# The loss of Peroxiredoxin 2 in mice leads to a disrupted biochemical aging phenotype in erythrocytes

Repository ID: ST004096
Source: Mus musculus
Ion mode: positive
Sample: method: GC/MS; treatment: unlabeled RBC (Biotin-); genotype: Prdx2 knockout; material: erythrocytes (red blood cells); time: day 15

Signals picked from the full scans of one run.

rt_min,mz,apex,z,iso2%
14.91,95.4,1.2e5,-,-
14.92,264.6,8.3e4,-,-
14.93,328.0,7.7e4,-,-
14.93,131.2,8.6e4,-,-
14.93,195.1,6.4e4,-,-
14.94,280.1,1.5e5,-,-
14.94,268.7,7.3e4,-,-
14.94,339.7,6.4e4,-,-
14.94,251.2,1.1e5,-,-
14.94,265.9,7.4e4,-,-
14.94,118.4,7.4e4,-,-
14.95,71.9,1.4e5,-,-
14.95,144.7,6.4e4,-,-
14.95,77.3,7.0e4,-,-
14.96,265.0,1.9e5,-,-
14.96,399.0,8.8e4,-,-
14.96,197.3,8.5e4,-,-
14.96,132.2,9.7e4,-,-
14.96,299.2,9.6e4,-,-
14.97,251.0,1.1e5,-,-
14.97,340.3,9.9e4,-,-
14.97,279.3,8.5e4,-,-
14.97,328.0,8.4e4,-,-
14.98,430.8,6.4e4,-,-
14.98,190.7,1.5e5,-,-
14.98,220.9,1.3e5,-,-
14.98,204.5,9.7e4,-,-
14.98,238.8,8.8e4,1,-
14.99,131.0,7.8e4,-,-
14.99,121.3,6.6e4,-,-
14.99,356.3,9.1e4,-,-
14.99,252.6,6.7e4,-,-
15.00,149.1,8.9e4,-,-
15.00,430.0,8.0e4,-,-
15.00,121.0,7.8e4,-,-
15.00,179.2,7.7e4,-,-
15.00,134.4,9.6e4,-,-
15.00,430.2,7.1e4,-,-
15.01,221.2,2.0e5,-,-
15.01,129.2,8.2e4,-,-
15.01,71.1,8.2e4,-,-
15.01,96.9,7.3e4,-,-
15.01,132.1,6.5e4,-,-
15.01,206.3,2.7e5,-,-
15.01,117.1,1.1e5,-,-
15.01,219.3,6.3e4,-,-
15.01,354.7,9.7e4,-,-
15.02,205.1,1.6e5,-,-
15.02,190.2,1.1e5,-,-
15.02,165.0,7.3e4,-,-
15.02,69.1,7.3e4,-,-
15.02,252.2,7.3e4,-,-
15.02,58.6,6.8e4,-,-
15.03,264.6,6.3e4,-,-
15.04,204.3,9.1e4,-,-
15.04,415.2,8.8e4,-,-
15.04,103.2,8.0e4,-,-
15.04,179.0,7.8e4,-,-
15.04,326.2,8.0e4,-,-
15.04,313.3,7.9e4,-,-
15.04,206.0,1.8e5,-,-
15.04,204.8,9.9e4,-,-
15.04,194.1,9.8e4,-,-
15.04,252.9,7.3e4,-,-
15.05,194.9,8.1e4,-,-
15.05,128.9,7.6e4,-,-
15.05,102.8,6.7e4,-,-
15.06,220.8,1.4e5,-,-
15.06,356.2,7.0e4,-,-
15.06,189.6,8.1e4,-,-
15.06,209.9,8.0e4,-,-
15.06,195.2,7.8e4,-,-
15.06,430.9,7.4e4,-,-
15.07,149.1,1.0e5,-,-
15.07,197.2,9.5e4,-,-
15.07,344.2,8.1e4,-,-
15.08,400.9,7.4e4,-,-
15.08,266.7,2.1e5,-,-
15.08,430.3,7.8e4,-,-
15.08,278.5,6.9e4,-,-
15.09,223.1,8.2e4,-,-
15.09,269.1,7.4e4,-,-
15.09,417.1,6.9e4,-,-
15.11,355.4,9.1e4,-,-
15.11,194.9,7.5e4,-,-
15.11,51.1,6.9e4,-,-
15.11,340.4,1.2e5,-,-
15.11,324.4,7.6e4,-,-
15.12,279.2,8.5e4,-,-
15.12,118.4,8.4e4,-,-
15.12,163.1,9.8e4,-,-
15.12,416.2,8.0e4,-,-
15.12,95.0,6.5e4,-,-
15.13,96.9,1.1e5,-,-
15.13,280.2,1.4e5,-,-
15.14,269.1,7.3e4,-,-
15.14,265.1,1.5e5,-,-
15.14,132.3,1.1e5,-,-
15.14,268.1,8.0e4,-,-
15.14,145.7,7.5e4,-,-
15.14,402.1,6.3e4,-,-
15.14,251.0,1.4e5,-,-
15.14,326.0,1.2e5,-,-
15.14,223.2,6.6e4,-,-
15.15,415.1,1.2e5,-,-
15.15,203.2,7.7e4,-,-
15.15,71.4,7.6e4,-,-
15.15,206.0,2.5e5,-,-
15.16,134.2,8.2e4,-,-
15.16,266.1,7.8e4,-,-
15.16,325.1,2.0e5,-,-
15.16,354.5,7.4e4,-,-
15.17,342.1,2.1e5,-,-
15.17,72.2,1.7e5,-,-
15.17,430.2,1.1e5,-,-
15.17,69.2,7.1e4,-,-
15.17,190.3,9.9e4,-,-
15.17,239.1,9.2e4,-,-
15.17,339.8,7.5e4,-,-
15.18,328.1,7.0e4,-,-
15.18,76.0,6.3e4,-,-
15.19,340.5,1.4e5,-,-
15.19,430.7,7.4e4,-,-
15.19,314.9,7.4e4,-,-
15.19,295.2,7.2e4,-,-
15.19,268.1,6.4e4,-,-
15.20,280.5,2.2e5,-,-
15.20,222.3,7.4e4,-,-
15.20,163.1,9.2e4,-,-
15.20,204.1,6.8e4,-,-
15.21,339.4,7.7e4,-,-
15.22,342.5,1.0e5,-,-
15.22,252.7,6.5e4,-,-
15.22,177.0,1.3e5,-,-
15.22,131.2,6.9e4,-,-
15.22,356.1,8.8e4,-,-
15.23,239.2,1.0e5,-,-
15.23,146.1,9.7e4,-,-
15.23,77.2,8.5e4,-,-
15.23,145.0,7.4e4,-,-
15.23,269.1,1.4e5,-,-
15.23,119.1,8.7e4,-,-
15.23,93.1,7.4e4,-,-
15.23,115.1,7.0e4,-,-
15.24,97.2,6.9e4,-,-
15.24,279.8,9.4e4,-,-
15.24,194.2,9.2e4,-,-
15.24,95.2,7.7e4,-,-
15.24,203.2,7.3e4,-,-
15.24,357.2,6.3e4,-,-
15.25,145.4,1.0e5,-,-
15.25,399.2,8.1e4,-,-
15.25,146.5,2.1e5,-,-
15.25,205.8,1.9e5,-,-
15.25,429.4,1.0e5,-,-
15.25,415.3,7.3e4,-,-
15.25,339.3,6.5e4,-,-
15.26,222.2,8.5e4,-,-
15.26,253.1,1.0e5,-,-
15.27,132.1,8.5e4,-,-
15.27,264.8,8.3e4,-,-
15.27,121.2,7.1e4,-,-
15.27,87.2,6.8e4,-,-
15.27,280.3,1.1e5,-,-
15.27,430.5,8.1e4,-,-
15.27,401.1,8.1e4,-,-
15.27,189.2,8.1e4,-,-
15.28,116.7,7.3e4,-,-
15.28,356.1,7.2e4,-,-
15.28,61.0,6.3e4,-,-
15.29,135.3,7.3e4,-,-
15.29,266.1,6.4e4,-,-
15.29,210.2,8.2e4,-,-
15.30,328.1,7.4e4,-,-
15.30,118.5,6.3e4,-,-
15.31,135.1,1.5e5,-,-
15.31,204.7,1.2e5,-,-
15.31,249.1,1.2e5,-,-
15.31,190.2,8.6e4,-,-
15.32,354.7,1.5e5,-,-
15.32,78.1,7.3e4,-,-
15.32,431.1,6.5e4,1,-
15.32,105.1,6.3e4,-,-
15.32,268.0,6.5e4,-,-
15.32,205.3,1.9e5,-,-
15.33,265.4,6.7e4,-,-
15.34,356.3,1.1e5,1,19
15.34,194.9,7.4e4,-,-
15.34,129.2,6.6e4,-,-
15.34,428.6,1.1e5,-,-
15.34,146.2,1.2e5,-,-
15.34,294.9,6.6e4,-,-
15.35,96.0,3.0e5,-,-
15.35,77.0,8.2e4,-,-
15.35,131.0,1.2e5,-,-
15.35,328.3,8.6e4,-,-
15.35,324.4,8.4e4,-,-
15.35,189.3,7.6e4,-,-
15.36,190.4,1.5e5,-,-
15.36,278.8,6.9e4,-,-
